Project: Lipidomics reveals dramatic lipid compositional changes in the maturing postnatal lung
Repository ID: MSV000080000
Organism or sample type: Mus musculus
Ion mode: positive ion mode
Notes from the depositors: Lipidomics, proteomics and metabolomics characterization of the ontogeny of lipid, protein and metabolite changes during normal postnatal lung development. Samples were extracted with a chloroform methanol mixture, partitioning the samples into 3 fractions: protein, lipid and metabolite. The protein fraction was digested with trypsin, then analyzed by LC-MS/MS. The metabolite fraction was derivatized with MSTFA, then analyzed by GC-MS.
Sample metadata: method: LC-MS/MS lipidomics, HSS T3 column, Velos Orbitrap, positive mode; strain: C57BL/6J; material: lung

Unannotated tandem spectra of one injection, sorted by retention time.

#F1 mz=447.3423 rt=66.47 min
289.0788 [100]
141.0688 [73]
307.1394 [33]
85.0873 [21]
99.1016 [16]
431.0556 [10]
149.0259 [6]

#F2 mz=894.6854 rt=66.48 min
183.9948 [100]
753.7037 [25]
835.6973 [19]
577.5223 [15]
709.7621 [14]
617.5365 [13]
639.6043 [11]
859.9100 [11]
575.4142 [10]
876.7135 [9]
613.5140 [9]
615.6541 [8]
551.4468 [6]
526.4598 [5]

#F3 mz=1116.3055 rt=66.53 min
236.9904 [100]
355.0170 [28]
429.0314 [20]
280.9529 [19]
311.0545 [18]
371.0716 [17]
341.0079 [14]
385.2059 [13]
445.1180 [11]
607.1620 [10]
266.8571 [9]
459.0734 [8]
503.1332 [8]
415.0431 [7]

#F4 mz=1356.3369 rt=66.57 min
429.1510 [100]
445.1180 [78]
373.2252 [77]
447.1635 [65]
355.0476 [64]
1338.1659 [56]
446.2151 [54]
357.1972 [54]
1338.9889 [49]
341.2046 [46]
326.0811 [42]
506.9961 [39]
359.0811 [37]
478.4402 [36]

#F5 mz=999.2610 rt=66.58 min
267.0285 [100]
280.9615 [89]
341.0317 [73]
355.1271 [54]
281.9910 [51]
268.0733 [43]
207.0894 [42]
283.0248 [41]
401.0336 [36]
326.9951 [35]
414.9985 [34]
343.1358 [33]
221.0182 [33]
252.9581 [31]

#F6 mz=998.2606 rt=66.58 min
280.9874 [100]
266.9553 [96]
341.0075 [76]
355.0263 [57]
415.0526 [42]
327.0032 [36]
206.9685 [31]
400.9738 [26]
252.8859 [25]
220.9651 [22]
489.1641 [18]
429.0037 [17]
248.8895 [16]
295.0226 [16]

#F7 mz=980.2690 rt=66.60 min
299.0594 [100]
359.0255 [99]
355.0674 [70]
221.0825 [66]
149.0436 [61]
225.0410 [56]
281.0489 [49]
239.0930 [44]
341.0155 [41]
415.0338 [36]
285.0076 [35]
167.0542 [22]
344.9734 [19]
429.0850 [17]

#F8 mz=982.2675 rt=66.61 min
299.0596 [100]
359.0258 [87]
149.0438 [83]
221.0826 [69]
225.0410 [63]
355.0674 [63]
281.0488 [41]
239.0930 [40]
300.0605 [37]
361.0235 [34]
341.0154 [31]
360.0265 [31]
285.0078 [30]
167.0543 [29]

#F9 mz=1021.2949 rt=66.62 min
1003.9131 [100]
765.8237 [36]
681.2921 [34]
719.8145 [25]
285.7910 [23]
958.7640 [21]
923.7460 [21]
840.8818 [20]
513.4352 [20]
440.2427 [19]
880.1018 [19]
810.7513 [17]
931.8544 [17]
922.7744 [16]

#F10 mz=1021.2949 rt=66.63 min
1002.9257 [100]
1004.0239 [82]
447.3194 [65]
718.6395 [51]
414.2528 [50]
601.6501 [46]
988.2712 [46]
717.5690 [45]
990.0294 [43]
461.2026 [41]
637.5095 [39]
617.4840 [36]
576.7644 [34]
386.2343 [33]

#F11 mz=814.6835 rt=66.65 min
184.0720 [100]
517.4212 [12]
519.4369 [11]
597.4832 [8]
185.0757 [7]
95.0851 [6]
109.1006 [5]

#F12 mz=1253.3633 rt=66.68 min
1204.2997 [100]
1203.5811 [17]
982.3073 [4]

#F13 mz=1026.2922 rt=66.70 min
842.6003 [100]
401.1639 [85]
414.1491 [82]
1008.8458 [77]
967.9526 [73]
280.9716 [67]
324.9731 [67]
370.9491 [66]
979.8700 [64]
963.7234 [62]
1009.6479 [60]
341.1984 [54]
607.7629 [48]
563.0228 [46]

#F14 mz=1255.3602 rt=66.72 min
1206.1497 [100]
1255.3623 [61]

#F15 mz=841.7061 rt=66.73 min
824.6993 [100]
184.0449 [65]
782.6554 [40]
598.4990 [25]
823.7340 [22]
546.4868 [17]
544.4766 [16]
600.5164 [12]
806.6602 [10]
545.4861 [10]
781.8904 [10]
543.4493 [8]
597.4872 [8]
599.5245 [5]

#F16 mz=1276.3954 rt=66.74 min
1200.2710 [100]
1259.0562 [35]
827.2631 [21]
1171.1387 [21]
1260.1479 [19]
1224.2231 [15]
692.4777 [15]
869.9443 [14]
1092.8853 [13]
989.2242 [12]
1203.2324 [12]
1228.3220 [11]
622.1738 [10]
1148.1400 [10]

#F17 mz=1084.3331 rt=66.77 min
236.9834 [100]
238.0257 [27]
310.9946 [21]
371.1141 [15]
312.1205 [13]
830.2692 [10]
355.0493 [10]
281.0063 [9]
385.1826 [8]
445.1228 [8]
607.1099 [7]
356.0181 [6]
533.2286 [6]
429.1049 [6]

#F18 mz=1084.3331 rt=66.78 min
237.0018 [100]
311.1106 [29]
355.0135 [14]
371.0654 [12]
429.0847 [12]
385.1234 [10]
341.0118 [10]
445.0122 [9]
681.2821 [8]
829.1366 [8]
280.9947 [8]
607.2377 [8]
459.1629 [8]
533.2249 [6]

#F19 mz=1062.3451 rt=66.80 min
1044.2603 [100]
1003.8430 [90]
343.1334 [74]
1045.1144 [73]
357.2531 [72]
267.1229 [66]
921.7635 [58]
857.5267 [57]
643.6198 [54]
878.8362 [54]
849.4423 [54]
953.4553 [52]
356.1757 [43]
506.3606 [42]

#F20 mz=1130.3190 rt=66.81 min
237.0777 [100]
238.0780 [20]
223.0623 [10]
311.0962 [5]
163.0595 [4]

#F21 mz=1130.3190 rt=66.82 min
237.0482 [100]
355.1107 [31]
429.1480 [28]
311.0902 [23]
238.0345 [22]
506.3492 [21]
356.1617 [18]
964.0295 [18]
281.0177 [15]
682.2294 [15]
371.1363 [15]
341.1078 [14]
385.0966 [13]
533.2319 [11]

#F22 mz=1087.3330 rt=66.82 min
237.0775 [100]
238.0782 [33]
239.0740 [21]
223.0621 [7]

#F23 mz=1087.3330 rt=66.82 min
236.9897 [100]
237.9966 [44]
311.0834 [22]
239.1204 [21]
312.0443 [14]
504.3474 [13]
832.1949 [11]
609.3821 [10]
506.4487 [9]
313.0226 [9]
429.1421 [9]
356.0514 [8]
267.0383 [8]
341.0736 [7]

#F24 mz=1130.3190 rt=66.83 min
236.9929 [100]
354.9860 [34]
311.0255 [28]
429.0395 [26]
607.2001 [19]
280.9941 [17]
681.1360 [15]
371.0277 [15]
1111.2695 [14]
340.9852 [14]
445.0416 [13]
385.1403 [13]
459.1329 [13]
506.4438 [11]

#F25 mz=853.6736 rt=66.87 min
794.5768 [100]
712.6088 [95]
836.7087 [74]
810.5111 [74]
183.9964 [34]
598.4613 [26]
835.7537 [23]
597.4773 [20]
793.6014 [19]
821.6396 [12]
596.4449 [11]
520.4714 [11]
670.6226 [10]
519.4769 [8]

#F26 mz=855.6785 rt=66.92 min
714.7559 [100]
797.7017 [68]
838.7014 [62]
183.9385 [49]
796.7593 [43]
837.6106 [41]
599.5956 [22]
714.0747 [16]
692.8236 [9]
582.6244 [9]
798.8414 [9]
715.6975 [8]
812.5869 [7]
795.6918 [6]

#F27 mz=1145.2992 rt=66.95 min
236.9994 [100]
429.1217 [50]
238.0775 [39]
355.0475 [35]
430.1577 [28]
385.1474 [26]
311.1451 [25]
312.1006 [23]
341.0247 [22]
371.0854 [17]
281.0195 [14]
356.0211 [13]
446.1555 [12]
460.1034 [12]

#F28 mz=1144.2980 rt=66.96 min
237.0074 [100]
429.0439 [49]
355.0047 [40]
310.9948 [35]
503.0107 [21]
459.1774 [17]
341.0606 [17]
281.0049 [16]
1111.3104 [15]
385.1535 [14]
533.1435 [12]
445.1634 [12]
607.2714 [11]
1112.2251 [10]

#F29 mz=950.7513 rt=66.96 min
932.8245 [100]
694.7091 [81]
918.7924 [53]
668.6025 [52]
604.6846 [52]
891.7914 [41]
551.4937 [41]
933.7275 [39]
868.4349 [35]
808.5516 [34]
673.7123 [31]
887.8184 [29]
804.6287 [28]
577.5084 [27]

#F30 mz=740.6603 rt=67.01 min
467.3689 [100]
579.5172 [96]
466.3640 [91]
551.4755 [69]
550.4733 [46]
441.3503 [45]
578.5282 [44]
440.3455 [43]
723.6151 [33]
465.3557 [30]
468.3555 [29]
469.3668 [26]
495.4071 [26]
494.4179 [20]

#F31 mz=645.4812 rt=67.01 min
196.9720 [100]
613.4584 [36]
627.6053 [35]
563.4730 [12]
549.4724 [12]
449.4426 [9]
461.4791 [9]
447.4271 [8]
535.4258 [8]
521.4401 [7]
237.1133 [7]
435.4145 [6]
509.3087 [6]
271.2886 [6]

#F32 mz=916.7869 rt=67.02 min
617.4764 [100]
899.6714 [87]
597.4565 [83]
619.5087 [54]
601.4971 [29]
621.4755 [18]
857.5569 [16]
603.5437 [13]
595.4911 [11]
881.7156 [8]
599.5355 [7]
623.4975 [6]
615.4440 [4]
900.3396 [4]

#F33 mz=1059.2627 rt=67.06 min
280.9520 [100]
341.0131 [75]
266.9660 [75]
269.0791 [50]
267.9849 [48]
281.9835 [44]
355.0060 [44]
415.0799 [41]
342.0295 [40]
343.0163 [39]
326.9954 [39]
253.0520 [39]
282.9745 [38]
416.0693 [34]

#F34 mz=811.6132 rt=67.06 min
183.9864 [100]
793.5945 [65]
752.5688 [35]
779.5518 [31]
751.5581 [18]
599.5575 [10]
783.7247 [8]
197.0458 [8]
729.5393 [8]
761.6050 [7]
794.6537 [6]
627.5549 [6]
628.6425 [6]
670.6219 [6]

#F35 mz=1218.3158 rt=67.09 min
311.0480 [100]
813.2131 [78]
341.0785 [76]
429.0284 [76]
385.0679 [70]
831.1970 [68]
355.1608 [60]
446.3242 [56]
681.5645 [46]
905.3175 [44]
816.1381 [43]
445.2593 [41]
267.1513 [39]
281.0278 [38]

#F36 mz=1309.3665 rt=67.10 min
1260.2477 [100]
1259.3268 [18]
355.0657 [11]
503.1898 [5]
429.1432 [5]
355.9738 [4]

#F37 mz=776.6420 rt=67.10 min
575.5155 [100]
183.9836 [83]
503.4046 [19]
479.3920 [19]
759.7449 [15]
603.5455 [12]
392.2634 [12]
547.4823 [9]
477.3946 [7]
758.7930 [7]
652.5981 [5]
519.4137 [4]

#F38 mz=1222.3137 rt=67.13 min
355.1688 [100]
609.3862 [52]
327.0043 [50]
269.9886 [46]
681.3489 [46]
356.9958 [45]
459.1044 [41]
268.3258 [38]
415.9957 [38]
828.2490 [36]
341.0173 [36]
536.1981 [34]
684.1630 [34]
373.0970 [33]

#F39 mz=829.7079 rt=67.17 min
183.9945 [100]
811.6821 [25]
812.6750 [13]

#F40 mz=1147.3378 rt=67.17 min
237.0773 [100]
238.0779 [31]
239.0740 [19]
223.0619 [10]
163.0587 [4]

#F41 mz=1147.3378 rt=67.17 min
237.0066 [100]
1040.2894 [62]
238.0110 [44]
313.0516 [34]
1128.3113 [33]
355.1254 [32]
238.9206 [31]
281.0622 [24]
758.1882 [24]
832.3678 [23]
312.1436 [21]
966.2614 [19]
431.1117 [18]
310.9828 [18]

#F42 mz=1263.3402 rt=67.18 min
1214.3601 [100]
1200.3027 [37]
1050.3185 [22]
947.2278 [21]
1180.9735 [17]
1253.8307 [14]
850.9475 [13]
854.9241 [13]
480.4172 [11]
527.5150 [11]
1244.7351 [11]
855.6234 [11]
1053.0702 [9]
992.4819 [8]

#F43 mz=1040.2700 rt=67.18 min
355.0677 [100]
299.0593 [78]
359.0260 [63]
221.0828 [62]
149.0438 [60]
225.0407 [52]
356.0687 [51]
281.0498 [41]
239.0932 [37]
285.0072 [36]
360.0260 [29]
300.0601 [26]
415.0345 [23]
341.0155 [21]

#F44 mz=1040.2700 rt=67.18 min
299.0593 [100]
149.0436 [70]
359.0258 [69]
221.0826 [67]
285.0074 [66]
225.0408 [54]
281.0481 [47]
355.0681 [47]
239.0931 [38]
167.0537 [32]
344.9745 [29]
341.0153 [26]
184.0715 [17]
283.0291 [14]

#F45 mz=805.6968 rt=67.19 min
578.5239 [100]
788.6831 [76]
184.0178 [75]
664.5840 [55]
577.5807 [51]
787.8063 [38]
746.5083 [20]
532.4634 [19]
531.4766 [18]
185.0221 [14]
604.5022 [14]
525.5536 [14]
505.4939 [13]
770.6627 [13]

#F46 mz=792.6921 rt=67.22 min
775.6520 [100]
521.4382 [71]
575.4681 [62]
520.4504 [59]
494.4448 [41]
495.4219 [39]
574.4427 [39]
603.5166 [31]
549.4482 [29]
493.4298 [28]
548.4712 [22]
547.4424 [20]
519.4388 [19]
492.3750 [18]

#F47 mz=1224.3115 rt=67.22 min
882.7897 [100]
311.1736 [88]
431.1512 [75]
376.2744 [73]
907.5284 [69]
609.2551 [68]
613.5261 [66]
840.8184 [65]
611.3384 [63]
905.0835 [56]
373.0670 [47]
327.0381 [42]
744.4729 [40]
641.4937 [39]

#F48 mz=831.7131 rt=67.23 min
690.6564 [100]
183.9939 [46]
813.6987 [14]
814.6428 [8]
184.9907 [8]
689.8005 [8]
772.5930 [8]

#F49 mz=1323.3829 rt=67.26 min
237.0774 [100]
238.0781 [23]
239.0749 [12]
1246.2310 [9]
544.5148 [9]
1185.6259 [8]
500.7037 [8]
479.5396 [8]
616.2587 [8]
128.1468 [7]
203.7737 [7]
325.3913 [7]
322.2207 [7]
1210.5433 [7]

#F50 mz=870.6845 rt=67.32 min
184.0302 [100]
853.7157 [11]
591.5289 [9]
617.5449 [7]
595.4703 [6]
593.4871 [4]
621.5349 [4]

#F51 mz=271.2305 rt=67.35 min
215.1378 [100]
214.1086 [55]
191.1023 [27]
177.1033 [27]
176.2139 [26]
190.1548 [26]
175.0863 [25]
93.0165 [25]
201.1360 [24]
95.1019 [23]
189.1525 [22]
229.1493 [19]
94.0530 [18]
174.1216 [18]

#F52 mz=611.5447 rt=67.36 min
327.1606 [100]
356.0306 [44]
267.1394 [36]
285.1719 [26]
355.0664 [23]
593.5313 [21]
551.5535 [19]
357.0945 [18]
269.1437 [14]
553.5682 [11]
569.4841 [10]
594.4418 [10]
372.1509 [5]
211.1848 [5]

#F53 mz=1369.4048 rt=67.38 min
1320.2524 [100]
1319.3888 [71]
682.1884 [56]
718.7010 [47]
416.0205 [44]
355.0403 [35]
625.9122 [23]
950.4695 [21]
1124.9615 [16]
1084.7319 [5]

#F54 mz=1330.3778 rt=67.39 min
1281.2235 [100]
1330.3629 [25]

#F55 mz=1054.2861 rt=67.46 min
355.0673 [100]
299.0592 [93]
149.0435 [84]
221.0822 [80]
359.0256 [71]
225.0407 [69]
281.0482 [56]
356.0676 [56]
285.0069 [52]
239.0931 [51]
300.0597 [36]
360.0252 [33]
167.0541 [29]
341.0150 [23]

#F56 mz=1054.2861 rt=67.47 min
355.0671 [100]
299.0592 [86]
221.0824 [73]
359.0255 [64]
149.0436 [61]
225.0409 [54]
239.0928 [43]
281.0488 [43]
285.0075 [42]
415.0328 [32]
341.0155 [30]
167.0540 [21]
344.9736 [19]
429.0858 [12]

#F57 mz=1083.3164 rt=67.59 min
506.3791 [100]
507.4100 [35]
523.3337 [21]
1066.0199 [17]
1024.9596 [14]
1023.8258 [13]
1047.9847 [9]
1064.9010 [8]
356.2007 [8]
508.4382 [7]
1038.3567 [5]
355.1907 [5]
718.9041 [5]
586.6531 [5]

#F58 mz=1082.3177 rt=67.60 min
506.3698 [100]
1064.0963 [30]
1022.8312 [12]
402.9358 [10]
355.1176 [9]
508.7203 [8]
968.4442 [8]
1065.0748 [7]
802.6166 [7]
408.3355 [7]
979.9656 [7]
798.3988 [6]
1038.7805 [6]
939.9595 [6]

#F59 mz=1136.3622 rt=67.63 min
281.1106 [100]
269.1780 [77]
1119.9226 [62]
343.1732 [61]
267.0163 [46]
1077.8904 [41]
358.1252 [35]
531.4386 [32]
509.7752 [31]
1101.2355 [30]
510.5523 [30]
1118.8275 [29]
283.0483 [28]
630.1870 [25]

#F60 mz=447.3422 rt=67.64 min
289.0429 [100]
141.0800 [73]
307.1373 [27]
99.0935 [18]
85.0806 [16]
431.1403 [7]
149.0040 [6]

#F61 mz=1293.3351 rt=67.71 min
429.1153 [100]
311.1704 [81]
431.1309 [80]
355.0930 [72]
904.2086 [50]
905.3953 [47]
979.2725 [46]
503.1689 [46]
357.0602 [41]
681.8237 [38]
831.2482 [34]
280.9718 [33]
459.1130 [31]
683.2622 [29]

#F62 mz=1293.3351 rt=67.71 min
237.0773 [100]
238.0777 [19]
223.0625 [13]
355.0682 [5]
466.8297 [4]

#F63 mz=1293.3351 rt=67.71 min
355.1356 [100]
311.1088 [92]
371.0730 [86]
1260.2111 [76]
429.1540 [72]
904.3260 [69]
385.1105 [68]
682.3596 [65]
504.1408 [64]
978.2325 [59]
607.1595 [58]
312.0677 [56]
356.1482 [55]
340.9338 [50]

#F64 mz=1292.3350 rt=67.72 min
311.1046 [100]
355.0369 [98]
429.1151 [90]
341.0484 [77]
371.0074 [65]
503.0561 [58]
977.2773 [56]
755.2228 [50]
385.0797 [47]
681.1965 [41]
607.2711 [37]
533.1385 [37]
459.1509 [35]
829.2877 [34]

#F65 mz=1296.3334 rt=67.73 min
355.0510 [100]
430.0923 [86]
1264.3018 [68]
609.1812 [63]
342.1135 [62]
461.0606 [60]
311.1379 [52]
341.0205 [49]
981.3024 [45]
312.0548 [44]
535.1302 [39]
431.1241 [35]
684.2615 [33]
683.2323 [31]

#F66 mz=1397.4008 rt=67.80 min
237.0776 [100]
238.0788 [18]
239.0768 [11]
223.0628 [10]
163.0591 [7]
225.0415 [6]
1382.7209 [6]
195.1833 [5]
616.1351 [5]
845.6641 [5]
205.7800 [5]
219.0004 [5]
343.4028 [5]
580.6923 [5]

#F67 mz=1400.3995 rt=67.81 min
237.0775 [100]
238.0779 [31]
239.0742 [23]
223.0615 [17]
225.0420 [8]
149.0436 [6]
1298.1921 [5]
224.0643 [5]

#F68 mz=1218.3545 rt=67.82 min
1112.2531 [100]
1200.4473 [77]
355.0796 [76]
1186.2512 [73]
829.3278 [58]
429.0386 [54]
830.2617 [48]
828.7197 [46]
311.1727 [43]
977.2334 [42]
826.7479 [40]
445.0525 [38]
756.2324 [37]
1202.0345 [37]

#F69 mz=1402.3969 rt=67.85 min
1353.2642 [100]
1352.4502 [15]
1351.4961 [5]

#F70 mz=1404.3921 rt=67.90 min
1355.3436 [100]
1404.4027 [39]
1354.3113 [16]

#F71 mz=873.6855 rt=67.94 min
873.6948 [100]
593.4757 [29]
619.4844 [26]
595.4900 [25]
621.5057 [10]
620.5021 [5]
856.7590 [4]
594.4658 [4]
596.4659 [4]
573.6216 [2]
571.4761 [2]
597.4907 [2]
599.5906 [1]
622.5333 [1]

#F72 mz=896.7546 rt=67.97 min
879.6990 [100]
599.4915 [26]
598.5126 [21]
601.4952 [13]
600.4725 [11]
878.9565 [9]
597.5044 [9]
861.7545 [6]
880.4143 [5]

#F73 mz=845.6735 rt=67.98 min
828.8193 [100]
183.9973 [71]
548.5314 [17]
600.6051 [13]
550.5658 [12]
549.4774 [10]
185.0422 [9]
572.4949 [9]
704.7947 [9]
547.5114 [8]
810.7404 [8]
576.5660 [7]
599.5460 [7]
827.7327 [6]

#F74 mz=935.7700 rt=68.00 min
918.5244 [100]
634.5332 [54]
606.5880 [39]
633.5992 [26]
900.7517 [26]
638.4676 [19]
605.6306 [17]
636.5771 [15]
635.5626 [15]
616.5902 [13]
573.5197 [13]
600.5186 [11]
637.5612 [11]
597.5219 [11]

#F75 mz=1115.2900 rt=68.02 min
354.9805 [100]
429.1073 [93]
431.0522 [60]
430.0314 [46]
356.0201 [44]
280.9702 [41]
341.0420 [40]
506.3559 [31]
357.0951 [30]
507.4110 [19]
342.9655 [15]
503.0967 [14]
504.1882 [14]
266.9312 [13]

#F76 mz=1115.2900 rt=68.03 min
429.0771 [100]
355.0518 [86]
430.0459 [67]
281.0931 [47]
356.0505 [46]
506.3992 [32]
341.0366 [30]
504.1864 [20]
325.0143 [19]
266.9527 [16]
341.9678 [16]
281.9747 [15]
503.1447 [12]
264.9578 [11]

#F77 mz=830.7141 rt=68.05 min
184.0719 [100]
533.4528 [12]
185.0754 [11]

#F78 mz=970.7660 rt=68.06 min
953.7156 [100]
624.5128 [66]
625.5116 [66]
649.4952 [54]
648.4983 [49]
623.5023 [27]
647.4918 [18]
651.4929 [15]
673.5641 [15]
650.4749 [13]
337.2332 [11]
338.2558 [8]
672.6698 [8]
935.7321 [7]

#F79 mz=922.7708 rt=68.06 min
184.0719 [100]
185.0754 [18]
186.0764 [6]

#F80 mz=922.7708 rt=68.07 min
595.4509 [100]
905.7434 [93]
669.4575 [73]
576.4584 [71]
643.4586 [70]
575.4794 [59]
577.4856 [55]
574.4846 [33]
621.4670 [33]
649.5177 [20]
573.5419 [18]
623.5447 [18]
601.5228 [16]
602.5038 [16]

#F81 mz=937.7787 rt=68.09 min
877.7646 [100]
919.8320 [35]
920.7338 [29]
657.1421 [27]
597.5548 [19]
578.6077 [17]
878.7657 [15]
902.8542 [15]
635.5522 [13]
681.4979 [10]
621.6466 [9]
575.5638 [9]
600.4923 [9]
620.4888 [9]

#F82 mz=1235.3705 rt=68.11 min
1128.2733 [100]
429.0800 [96]
311.1807 [91]
906.4034 [89]
1217.3673 [80]
1203.5382 [77]
609.0808 [71]
282.0838 [68]
372.0831 [64]
430.1440 [64]
312.0502 [59]
356.0309 [56]
447.0809 [53]
1202.0691 [49]

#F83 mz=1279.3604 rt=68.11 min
311.1409 [100]
1261.3547 [91]
682.1665 [82]
503.1958 [76]
683.1829 [71]
355.0728 [70]
681.4783 [67]
356.2110 [63]
373.2993 [57]
429.0332 [54]
1220.8026 [51]
1050.8115 [51]
979.1754 [47]
386.1778 [44]

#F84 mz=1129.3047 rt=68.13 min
355.0674 [100]
149.0437 [96]
359.0252 [96]
299.0592 [88]
221.0823 [86]
225.0408 [77]
239.0930 [60]
285.0069 [51]
281.0486 [51]
356.0689 [49]
341.0151 [33]
357.0645 [31]
360.0255 [30]
300.0589 [28]

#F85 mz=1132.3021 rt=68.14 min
431.0778 [100]
355.0382 [81]
429.0620 [80]
357.0240 [79]
356.0442 [71]
430.1240 [69]
432.0893 [50]
281.0265 [38]
341.0248 [36]
505.1164 [31]
342.9658 [30]
358.0360 [28]
282.0675 [24]
433.0546 [24]

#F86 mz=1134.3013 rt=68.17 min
357.0226 [100]
431.0153 [93]
432.0245 [68]
356.0041 [63]
433.0167 [57]
430.0525 [49]
355.0030 [46]
358.0904 [38]
342.9622 [36]
359.0822 [35]
428.9987 [34]
282.9703 [33]
280.9966 [24]
506.1227 [24]

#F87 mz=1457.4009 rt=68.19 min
1409.3831 [100]
1408.7224 [90]
1323.3339 [18]
355.0922 [17]
533.6254 [14]
1166.0913 [13]
817.3909 [8]
1185.6674 [6]

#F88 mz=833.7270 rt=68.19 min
184.0718 [100]
185.0754 [18]
261.2198 [14]
186.0765 [9]
259.2030 [6]
95.0849 [5]
503.4227 [4]

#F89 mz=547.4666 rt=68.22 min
547.4636 [100]
319.2368 [61]
237.1664 [56]
263.1989 [33]
211.2256 [22]
285.1884 [20]
311.2303 [20]
473.4249 [19]
245.1459 [15]
219.1406 [14]
135.0502 [12]
121.0614 [11]
149.1153 [11]
163.0497 [10]

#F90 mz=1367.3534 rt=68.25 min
355.0148 [100]
1336.4821 [73]
979.2660 [67]
903.3615 [66]
503.0867 [64]
429.1586 [57]
340.9748 [56]
534.9115 [54]
504.1917 [51]
311.1846 [49]
357.0652 [43]
977.5243 [43]
312.0604 [40]
342.0735 [39]

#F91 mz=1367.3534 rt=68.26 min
533.2528 [100]
355.0529 [63]
429.1758 [62]
978.3312 [62]
341.0966 [61]
430.0760 [60]
386.2408 [59]
1334.5240 [50]
607.0710 [46]
342.0889 [43]
504.1853 [37]
1051.4946 [36]
311.0199 [35]
831.1815 [34]
